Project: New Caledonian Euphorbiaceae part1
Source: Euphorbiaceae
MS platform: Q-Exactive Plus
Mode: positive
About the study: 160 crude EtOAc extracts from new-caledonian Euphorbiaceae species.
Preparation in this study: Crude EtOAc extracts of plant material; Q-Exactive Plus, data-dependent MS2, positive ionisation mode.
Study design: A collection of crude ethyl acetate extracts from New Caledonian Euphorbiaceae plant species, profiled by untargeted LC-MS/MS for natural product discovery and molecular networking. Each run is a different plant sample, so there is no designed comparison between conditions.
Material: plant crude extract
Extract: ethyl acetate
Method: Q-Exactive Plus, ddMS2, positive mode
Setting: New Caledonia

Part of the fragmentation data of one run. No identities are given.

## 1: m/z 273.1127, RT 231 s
strong (>30%): 217.0504 227.1074 255.1025 258.0897 273.1133
medium (5-30%): 63.9570 189.0554 213.0556 231.0655 241.0869

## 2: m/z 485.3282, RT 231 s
strong (>30%): 95.0864 119.0862 133.1019 145.1020 159.1175 173.1333 185.1332 187.1488 199.1491 201.1646

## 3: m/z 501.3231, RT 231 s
strong (>30%): 95.0863 107.0863 119.0862 145.1019 159.1177 173.1333 187.1490 201.1644 437.3084 483.3134

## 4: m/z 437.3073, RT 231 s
strong (>30%): 107.0863 119.0862 133.1018 145.1019 173.1333 175.1489 187.1489 199.1490 201.1647 217.1596

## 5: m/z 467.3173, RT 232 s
strong (>30%): 95.0861 107.0861 119.0860 121.1018 145.1016 159.1172 173.1328 175.1483 187.1487 199.1484

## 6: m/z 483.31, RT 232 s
strong (>30%): 107.0860 119.0859 121.1013 131.0496 133.1014 145.1013 159.1170 173.1327 175.1484 201.1641

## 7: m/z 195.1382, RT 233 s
strong (>30%): 67.0549 79.0548 81.0341 81.0705 93.0704 95.0860 107.0859 133.1013 135.1170 195.1382

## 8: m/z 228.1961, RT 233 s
strong (>30%): 67.0549 81.0705 83.0861 95.0860 109.1016 212.0656
medium (5-30%): 69.0706 97.1017 175.1483 186.0555

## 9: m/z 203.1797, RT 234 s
strong (>30%): 95.0860 105.0703 107.0859 109.1016 119.0858 133.1013 147.1169 203.1797
medium (5-30%): 81.0704 161.1326

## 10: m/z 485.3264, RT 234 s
strong (>30%): 107.0859 119.0858 133.1013 145.1012 159.1171 173.1327 175.1481 187.1482 201.1641 215.1436

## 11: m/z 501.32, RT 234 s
strong (>30%): 95.0860 107.0859 119.0858 145.1012 147.1168 175.1479 187.1481 201.1637 483.3132 501.3243

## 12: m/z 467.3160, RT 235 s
strong (>30%): 107.0859 119.0858 121.1015 133.1012 145.1012 159.1168 173.1327 175.1482 187.1480 215.1435

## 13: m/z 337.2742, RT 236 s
strong (>30%): 57.0706 67.0549 69.0706 81.0705 93.0704 95.0860 97.1016 107.0859 109.1016 121.1014

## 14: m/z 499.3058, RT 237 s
strong (>30%): 95.0861 107.0861 119.0859 121.1015 135.0806 159.1170 173.1324 201.1643 231.1380 481.2971

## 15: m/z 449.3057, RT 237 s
strong (>30%): 95.0860 107.0859 109.1016 119.0858 121.1014 133.1012 145.1013 159.1168 173.1326 175.1481

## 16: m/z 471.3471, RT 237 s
strong (>30%): 95.0860 107.0859 119.0857 121.1014 133.1013 145.1012 173.1325 187.1481 201.1638 205.1589

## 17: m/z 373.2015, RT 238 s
strong (>30%): 109.1015 135.0807 213.1273 217.0864 225.1277 267.1382 269.1187 337.1799 355.1875 373.1982

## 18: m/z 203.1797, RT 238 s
strong (>30%): 95.0859 105.0702 109.1014 119.0857 133.1012 147.1168 203.1794
medium (5-30%): 81.0704 107.0858 161.1324

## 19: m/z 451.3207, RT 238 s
strong (>30%): 95.0859 107.0858 119.0857 121.1015 133.1013 145.1012 173.1324 175.1482 187.1482 199.1481

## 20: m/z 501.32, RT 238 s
strong (>30%): 63.9185 95.0859 119.0858 121.1012 159.1168 173.1326 175.1482 187.1481 201.1273 203.1426

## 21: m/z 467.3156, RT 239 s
strong (>30%): 95.0859 107.0858 119.0856 121.1014 145.1012 147.1168 159.1168 173.1325 187.1481 201.1638

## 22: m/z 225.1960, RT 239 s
strong (>30%): 100.1124 225.1960
medium (5-30%): 61.0403 83.0860 143.1178
weak (<5%): 55.0548 57.0706 101.1156 153.0908

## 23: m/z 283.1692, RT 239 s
strong (>30%): 69.0705 135.0440 227.1065
medium (5-30%): 105.0701 117.0699 123.0441 149.0597 228.1095 283.1691
weak (<5%): 215.1065

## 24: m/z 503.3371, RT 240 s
strong (>30%): 95.0860 119.0857 145.1013 159.1171 173.1328 175.1488 187.1482 189.1638 201.1638 203.1427

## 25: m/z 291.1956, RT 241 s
strong (>30%): 79.0548 81.0704 107.0858 109.0650 117.0701 119.0857 131.0856 135.0804 145.1014 147.0803

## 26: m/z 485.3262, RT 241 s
strong (>30%): 95.0860 119.0858 133.1013 145.1012 173.1326 187.1482 201.1640 203.1796 215.1431 467.3163

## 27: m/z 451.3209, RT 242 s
strong (>30%): 63.8882 95.0861 107.0858 119.0858 121.1012 133.1014 145.1012 159.1169 173.1326 187.1480

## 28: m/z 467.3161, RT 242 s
strong (>30%): 95.0860 107.0859 119.0858 133.1013 145.1012 187.1481 203.1794 215.1431 231.1381 467.3161

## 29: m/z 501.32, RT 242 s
strong (>30%): 95.0861 107.0859 119.0857 121.1014 159.1167 173.1326 175.1481 187.1484 189.1639 501.3242

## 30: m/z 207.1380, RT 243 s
strong (>30%): 93.0703 147.1168
medium (5-30%): 67.0549 79.0547 81.0703 91.0547 105.0702 115.9643 171.1168 207.1373

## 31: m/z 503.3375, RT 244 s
strong (>30%): 119.0858 133.1013 187.1483 201.1640 203.1798 215.1430 467.3163
medium (5-30%): 95.0860 145.1013 468.3181

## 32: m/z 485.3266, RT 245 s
strong (>30%): 119.0857 133.1013 145.1012 159.1166 173.1322 187.1481 201.1638 203.1792 215.1430 467.3163

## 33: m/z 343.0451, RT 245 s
strong (>30%): 313.0336 328.0213 343.0448
medium (5-30%): 285.0391 312.0265 312.9984 314.0372 327.0134 329.0248
weak (<5%): 299.0184

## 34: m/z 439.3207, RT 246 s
strong (>30%): 95.0859 107.0858 119.0857 133.1013 161.0961 177.1638 187.1482 189.1274 201.1638 203.1431

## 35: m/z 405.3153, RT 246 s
strong (>30%): 95.0859 107.0859 119.0857 121.1014 145.1012 159.1167 187.1481 237.1638 309.2213
medium (5-30%): 157.1012

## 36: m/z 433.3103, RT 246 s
strong (>30%): 95.0859 107.0859 119.0857 157.1013 171.1168 173.1326 197.1325 199.1481 387.3047 433.3105

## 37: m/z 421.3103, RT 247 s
strong (>30%): 95.0860 119.0858 145.1012 173.1326 175.1482 185.1327 199.1483 421.3101
medium (5-30%): 177.1639 187.1481

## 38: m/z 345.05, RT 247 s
strong (>30%): 314.0373 329.0251 330.0271 345.0508
medium (5-30%): 286.0428 313.0319 314.0020 315.0397 328.0194
weak (<5%): 285.0378

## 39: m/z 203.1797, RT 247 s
strong (>30%): 95.0861 107.0860 109.1016 133.1014 147.1170 203.1797
medium (5-30%): 105.0703 119.0859 121.1015 161.1327

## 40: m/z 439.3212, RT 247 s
strong (>30%): 95.0860 107.0860 119.0858 133.1014 145.1014 161.0963 177.1640 187.1483 201.1640 203.1433

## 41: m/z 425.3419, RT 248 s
strong (>30%): 81.0704 95.0860 107.0859 109.1015 121.1015 133.1013 159.1171 177.1639 187.1481 203.1794

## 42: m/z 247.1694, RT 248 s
strong (>30%): 133.1013 201.1639
medium (5-30%): 107.0859 119.0858 131.0857 145.1013 159.1170 173.1324 177.0913 202.1673

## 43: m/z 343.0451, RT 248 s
strong (>30%): 313.0333 328.0209 343.0444
medium (5-30%): 63.8830 285.0392 312.0252 312.9983 314.0367 327.0130 329.0240

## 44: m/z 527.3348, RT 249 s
strong (>30%): 527.3350
medium (5-30%): 63.9881 483.3442 484.3488 495.3074
weak (<5%): 195.9340 353.2445 397.2383 425.2656 496.3114

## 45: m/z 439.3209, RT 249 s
strong (>30%): 95.0859 107.0857 119.0856 133.1013 161.0960 177.1637 187.1480 189.1273 201.1637 203.1429

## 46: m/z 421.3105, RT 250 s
strong (>30%): 119.0857 145.1011 173.1325 175.1480 185.1326 187.1482 199.1481 421.3098
medium (5-30%): 95.0859 201.1636

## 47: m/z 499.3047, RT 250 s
strong (>30%): 119.0856 145.1007 159.1166 161.1323 173.1325 175.1480 187.1478 199.1478 201.1638 481.2946

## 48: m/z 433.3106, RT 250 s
strong (>30%): 95.0859 107.0858 119.0857 157.1012 159.1169 171.1168 173.1327 197.1326 199.1482 433.3106

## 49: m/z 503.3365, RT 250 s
strong (>30%): 95.0859 107.0857 119.0858 121.1013 133.1010 175.1481 187.1480 189.1639 201.1639 467.3188

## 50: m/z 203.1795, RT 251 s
strong (>30%): 95.0859 109.1014 147.1167 203.1794
medium (5-30%): 81.0703 105.0701 107.0858 119.0857 133.1012 161.1324

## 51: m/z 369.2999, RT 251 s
strong (>30%): 57.0706 67.0548 69.0705 71.0861 81.0704 93.0702 95.0859 107.0857 109.1013 121.1012

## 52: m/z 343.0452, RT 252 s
strong (>30%): 313.0337 328.0214 343.0449
medium (5-30%): 285.0393 312.0268 312.9982 314.0370 327.0129 329.0251
weak (<5%): 240.2327

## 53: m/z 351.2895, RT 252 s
strong (>30%): 57.0706 67.0549 69.0705 81.0704 93.0703 95.0859 107.0858 109.1014 121.1013 135.1168

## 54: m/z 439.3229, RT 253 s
strong (>30%): 95.0859 119.0857 133.1012 161.0961 175.1481 177.1637 187.1482 189.1637 201.1637 203.1431

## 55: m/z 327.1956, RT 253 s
strong (>30%): 225.1273 281.1900 327.1955
medium (5-30%): 69.0705 199.1116 209.1325 223.1118 227.1427 237.1275 241.1222

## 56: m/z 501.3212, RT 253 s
strong (>30%): 69.0340 107.0857 119.0856 121.1013 133.1012 173.1326 175.1480 187.1480 437.3060 483.3126

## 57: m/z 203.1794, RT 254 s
strong (>30%): 95.0860 107.0859 109.1015 119.0858 133.1013 147.1169 203.1796
medium (5-30%): 105.0703 121.1015 161.1325

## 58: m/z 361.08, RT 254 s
strong (>30%): 329.0615 345.0562 346.0584
medium (5-30%): 300.0585 314.0378 330.0323 330.0650 331.0351 344.0504 361.0821

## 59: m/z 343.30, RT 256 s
strong (>30%): 240.2324
medium (5-30%): 241.2357 313.0341 328.0216 329.0289
weak (<5%): 95.0860 183.1745 285.0393 286.0114 301.0342

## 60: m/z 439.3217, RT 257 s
strong (>30%): 95.0861 107.0860 119.0859 133.1014 161.0963 177.1641 187.1483 189.1639 201.1640 203.1434

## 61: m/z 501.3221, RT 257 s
strong (>30%): 64.0153 95.0861 119.0855 133.1013 159.1166 173.1326 187.1482 189.1275 201.1278 201.1639

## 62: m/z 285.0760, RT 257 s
strong (>30%): 267.0654
medium (5-30%): 240.2324 268.0687 285.0757
weak (<5%): 105.0703 239.0704 241.2356

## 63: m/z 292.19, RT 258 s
strong (>30%): 154.0499
medium (5-30%): 97.1017 162.0551 168.0656 182.0813 196.0969 222.1125 292.1908
weak (<5%): 55.0550 69.0706

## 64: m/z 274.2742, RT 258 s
strong (>30%): 274.2741
medium (5-30%): 88.0762 106.0866 191.0703 256.2637
weak (<5%): 57.0706 70.0658 102.0918 105.0703 133.1013

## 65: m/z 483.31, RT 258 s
strong (>30%): 95.0859 107.0859 119.0859 121.1012 133.1012 145.1012 159.1168 173.1324 175.1482 187.1481

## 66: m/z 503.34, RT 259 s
strong (>30%): 95.0861 107.0858 121.1012 133.1010 173.1327 175.1484 187.1484 189.1638 203.1794 267.1588

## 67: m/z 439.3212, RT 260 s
strong (>30%): 95.0860 107.0859 119.0858 121.1014 133.1013 175.1481 177.1638 187.1481 201.1638 203.1431

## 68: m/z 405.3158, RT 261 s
strong (>30%): 95.0859 107.0858 119.0857 121.1013 145.1011 159.1169 187.1481 212.1181 237.1637 405.3151

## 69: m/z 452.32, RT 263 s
strong (>30%): 95.0859 107.0858 119.0856 121.1013 133.1012 145.1011 175.1480 187.1480 201.1637 215.1793

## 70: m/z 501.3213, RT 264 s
strong (>30%): 63.9213 95.0860 119.0858 135.0806 145.1012 149.0960 187.1121 201.1279 201.1638 203.1796

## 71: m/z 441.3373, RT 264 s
strong (>30%): 95.0859 107.0859 109.1014 119.0857 121.1014 135.1170 145.1011 147.1169 175.1483 187.1481

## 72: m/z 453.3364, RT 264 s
strong (>30%): 95.0859 107.0859 109.1015 119.0857 121.1014 133.1012 175.1482 201.1638 213.1639 215.1794

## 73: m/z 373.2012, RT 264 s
strong (>30%): 217.0858 285.1484 355.1903
medium (5-30%): 109.1014 171.0802 203.0702 235.0962 257.1173 269.1173 373.1994

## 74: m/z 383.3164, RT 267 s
strong (>30%): 57.0707 67.0549 69.0706 81.0705 93.0704 95.0861 107.0860 109.1016 121.1015 135.1170

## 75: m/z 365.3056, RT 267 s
strong (>30%): 57.0707 67.0549 69.0706 81.0705 93.0704 95.0860 107.0859 109.1016 121.1014 135.1170

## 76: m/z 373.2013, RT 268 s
strong (>30%): 57.0342 199.0748 217.0860 295.1323 343.0815 355.1901
medium (5-30%): 225.1275 257.1180 285.1493 373.1990

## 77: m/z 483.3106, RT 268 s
strong (>30%): 95.0860 107.0858 119.0858 121.1015 133.1013 151.0754 159.1169 173.1325 187.1481 201.1638

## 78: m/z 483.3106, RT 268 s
strong (>30%): 151.0758 173.1329
medium (5-30%): 119.0861 133.1016 149.0967 159.1174 185.1332 187.1487 201.1643 213.1282

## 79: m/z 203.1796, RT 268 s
strong (>30%): 95.0862 105.0705 109.1018 119.0861 133.1016 147.1172 161.1328 203.1800
medium (5-30%): 81.0706 107.0861

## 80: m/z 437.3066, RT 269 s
strong (>30%): 135.0818 201.1294
medium (5-30%): 95.0868 119.0868 161.0976 187.1136 189.1291 189.1654 203.1814 215.1452

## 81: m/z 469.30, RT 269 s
strong (>30%): 151.0768
medium (5-30%): 63.9307 95.0868 107.0868 119.0869 121.1025 145.1026 147.1182 175.1499 189.1657

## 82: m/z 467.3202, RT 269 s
strong (>30%): 95.0869 119.0869 151.0768 185.1344 187.1501
medium (5-30%): 107.0869 121.1025 133.1025 189.1658 245.1560

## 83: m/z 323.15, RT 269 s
strong (>30%): 292.0989 323.1495
medium (5-30%): 293.1021 307.1224
weak (<5%): 64.0711 134.0610 290.1188 304.1352 305.1393 308.1257

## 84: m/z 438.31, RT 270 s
strong (>30%): 95.0868 135.0818 201.1293
medium (5-30%): 107.0868 119.0868 161.0977 189.1293 189.1654 202.1326 203.1814

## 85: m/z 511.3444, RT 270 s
strong (>30%): 467.3540 511.3447
medium (5-30%): 468.3575
weak (<5%): 114.0928

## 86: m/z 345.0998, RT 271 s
strong (>30%): 281.0468 312.0653 329.0682 330.0755 345.0995
medium (5-30%): 284.0701 287.0570 313.0690 315.0524 331.0790

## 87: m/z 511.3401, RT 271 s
strong (>30%): 467.3503 511.3402
medium (5-30%): 64.0763 468.3536
weak (<5%): 453.3180 469.3570

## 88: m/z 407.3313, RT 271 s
strong (>30%): 95.0860 107.0859 109.1015 121.1014 133.1013 145.1013 173.1326 187.1482 213.1639 215.1796

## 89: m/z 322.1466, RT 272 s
strong (>30%): 322.1448
medium (5-30%): 292.0974 307.1213
weak (<5%): 134.0606 293.0997 304.1353 308.1245

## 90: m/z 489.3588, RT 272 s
strong (>30%): 95.0862 119.0860 173.1330 175.1486 177.1644 187.1487 189.1645 203.1438 203.1801 205.1593

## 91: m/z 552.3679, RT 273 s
strong (>30%): 511.3405
medium (5-30%): 63.9997 512.3438
weak (<5%): 467.3501

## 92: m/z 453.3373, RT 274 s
strong (>30%): 95.0861 107.0861 109.1016 119.0860 121.1017 159.1172 187.1486 189.1640 201.1641 215.1798

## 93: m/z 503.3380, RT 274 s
strong (>30%): 467.3166 485.3273
medium (5-30%): 63.9236 173.1327 175.1483 231.1385 421.3119 439.3221 449.3059 468.3200

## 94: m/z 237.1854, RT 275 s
strong (>30%): 71.0499 89.0604 147.1170 149.1327 179.1436
medium (5-30%): 63.8966 93.0704 107.0859 121.1015 127.1120

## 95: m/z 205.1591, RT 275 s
strong (>30%): 81.0706 95.0862 105.0704 123.1173 131.0860 145.1016 173.1331 175.1487 187.1486 205.1593

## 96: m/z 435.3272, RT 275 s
strong (>30%): 95.0862 107.0861 119.0861 133.1016 159.1173 173.1331 175.1486 187.1487 201.1643 213.1644

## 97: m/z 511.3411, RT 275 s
strong (>30%): 511.3411
medium (5-30%): 467.3495 468.3533
weak (<5%): 51.0310 81.0707 109.1019 267.9348 339.2275 398.4548 410.2322

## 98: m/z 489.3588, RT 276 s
strong (>30%): 64.0749 95.0862 119.0860 121.1016 173.1336 177.1640 187.1487 189.1644 203.1803 205.1594

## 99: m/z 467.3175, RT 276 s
strong (>30%): 63.9233 95.0861 107.0861 119.0860 121.1017 145.1014 147.1171 175.1486 185.1328 187.1486

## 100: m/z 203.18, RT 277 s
strong (>30%): 95.0861 105.0704 109.1017 119.0860 133.1015 147.1171 161.1328 203.1799
medium (5-30%): 107.0860 175.1486
